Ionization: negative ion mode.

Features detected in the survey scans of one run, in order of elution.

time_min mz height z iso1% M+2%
16.84 809.619 2.4e1 - - -
16.84 494.106 2.3e1 - - -
16.85 861.626 8.0e1 - - -
16.85 801.577 7.5e1 1 68 -
16.85 765.612 6.7e1 - - -
16.85 574.436 6.0e1 - - -
16.85 920.684 5.3e1 - - -
16.85 136.862 5.1e1 - - -
16.85 843.594 5.1e1 - - -
16.85 763.577 4.1e1 - - -
16.85 1049.704 4.0e1 - - -
16.85 994.706 3.8e1 - - -
16.85 639.488 3.6e1 - - -
16.85 406.273 2.6e1 - - -
16.85 170.831 2.0e1 - - -
16.86 1022.722 7.9e1 - - -
16.86 890.658 5.8e1 - - -
16.86 1035.711 5.3e1 1 94 -
16.86 453.334 4.6e1 - - -
16.86 528.450 4.4e1 - - -
16.86 941.658 3.5e1 - - -
16.86 760.589 2.8e1 - - -
16.86 1019.699 2.8e1 - - -
16.87 655.516 7.9e1 - - -
16.87 349.233 5.5e1 - - -
16.87 797.598 5.0e1 - - -
16.87 907.644 3.9e1 - - -
16.87 571.382 3.4e1 - - -
16.87 1005.689 3.0e1 - - -
16.87 617.540 2.2e1 - - -
16.87 731.467 2.0e1 - - -
16.87 810.609 1.9e1 - - -
16.88 805.594 5.3e1 - - -
16.88 523.354 4.4e1 - - -
16.88 775.587 3.5e1 - - -
16.88 723.544 3.5e1 - - -
16.88 731.577 3.2e1 - - -
16.88 293.177 2.7e1 - - -
16.89 452.335 8.7e1 - - -
16.89 613.447 5.9e1 - - -
16.89 656.516 5.6e1 - - -
16.89 325.186 3.2e1 - - -
16.89 1020.694 2.0e1 - - -
16.90 136.860 4.2e1 - - -
16.90 952.641 3.1e1 - - -
16.90 857.636 2.8e1 - - -
16.90 944.680 7.5e1 - - -
16.90 946.667 4.8e1 - - -
16.90 766.614 4.6e1 - - -
16.90 898.667 4.4e1 - - -
16.90 631.536 2.6e1 - - -
16.91 741.537 4.4e1 - - -
16.91 200.853 2.9e1 - - -
16.91 1002.603 2.6e1 - - -
16.91 125.900 2.1e1 - - -
16.92 981.715 3.7e1 - - -
16.92 609.500 2.4e1 - - -
16.92 954.630 1.8e1 - - -
16.93 533.453 5.6e1 - - -
16.93 763.580 3.9e1 - - -
16.93 883.653 3.6e1 - - -
16.93 1050.713 3.0e1 - - -
16.93 796.594 2.9e1 - - -
16.94 935.663 5.2e1 - - -
16.94 951.649 5.1e1 - - -
16.94 922.646 4.7e1 - - -
16.94 575.533 2.6e1 - - -
16.94 423.312 2.5e1 - - -
16.95 833.613 6.7e1 - - -
16.95 627.436 5.7e1 - - -
16.95 578.450 5.2e1 - - -
16.95 656.502 4.5e1 - - -
16.95 485.288 4.4e1 - - -
16.95 695.514 4.1e1 - - -
16.95 509.330 3.8e1 - - -
16.95 879.645 2.7e1 - - -
16.95 144.920 2.6e1 - - -
16.95 581.466 1.8e1 - - -
16.95 1035.699 5.2e1 - - -
16.95 769.642 3.6e1 - - -
16.95 692.523 2.9e1 - - -
16.96 1001.621 4.8e1 - - -
16.96 805.604 4.7e1 1 68 -
16.96 715.505 4.3e1 - - -
16.96 821.580 4.1e1 - - -
16.96 855.612 3.0e1 - - -
16.96 878.661 3.0e1 - - -
16.97 1008.701 5.4e1 - - -
16.97 735.569 5.3e1 - - -
16.97 667.512 4.2e1 - - -
16.97 941.685 3.0e1 - - -
16.97 1063.749 2.9e1 - - -
16.98 980.718 4.2e1 - - -
16.98 957.669 4.2e1 - - -
16.98 523.350 3.9e1 - - -
16.98 1009.725 3.8e1 - - -
16.98 751.584 2.3e1 - - -
16.98 200.858 2.2e1 - - -
16.99 144.923 3.6e1 - - -
16.99 762.595 3.1e1 - - -
